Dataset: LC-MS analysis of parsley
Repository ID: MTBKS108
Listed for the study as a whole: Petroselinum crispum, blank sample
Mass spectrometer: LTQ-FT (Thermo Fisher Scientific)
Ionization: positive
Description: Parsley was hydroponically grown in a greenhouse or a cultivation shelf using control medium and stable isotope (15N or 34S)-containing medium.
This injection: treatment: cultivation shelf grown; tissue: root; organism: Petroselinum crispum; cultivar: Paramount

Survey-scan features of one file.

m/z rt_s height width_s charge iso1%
883.336 3046 1.6e5 11 2 81
875.317 3048 1.1e6 43 1 49
549.127 3048 3.1e5 18 1 22
845.308 3051 1.8e5 25 1 31
857.309 3051 1.5e5 29 1 30
779.208 3055 3.6e5 16 1 36
688.264 3058 4.4e5 18 1 34
655.232 3058 4.1e5 18 1 14
623.216 3058 1.5e5 36 1 24
889.298 3060 3.0e5 18 1 47
566.256 3062 1.6e5 11 1 17
476.178 3069 2.4e5 16 1 15
607.167 3093 4.8e5 15 1 30
719.221 3093 1.8e5 17 1 32
693.168 3095 1.8e5 17 1 28
516.209 3095 1.7e5 15 1 20
694.314 3098 2.2e5 15 1 30
436.165 3103 2.1e5 56 2 39
721.236 3110 4.1e5 14 1 35
695.182 3114 1.8e6 16 1 34
452.179 3114 2.4e5 18 2 40
429.176 3114 1.4e5 16 2 30
873.340 3118 2.1e5 16 1 36
437.172 3121 2.3e6 18 2 44
709.251 3121 1.5e5 16 1 33
438.173 3123 2.6e5 9 1 3
356.666 3123 1.5e5 14 2 28
445.171 3123 1.4e5 20 2 36
529.259 3125 1.3e5 14 1 18
793.220 3132 4.7e5 16 1 37
709.251 3144 2.0e5 17 1 38
679.240 3152 1.7e5 15 1 36
849.247 3152 1.3e5 17 1 35
490.193 3161 3.0e5 17 1 21
566.254 3161 2.6e5 15 1 26
679.241 3174 1.2e5 17 1 30
1021.323 3179 1.2e5 15 1 38
453.140 3184 6.0e5 17 1 21
452.178 3184 2.3e5 35 2 39
585.183 3184 1.9e5 17 1 23
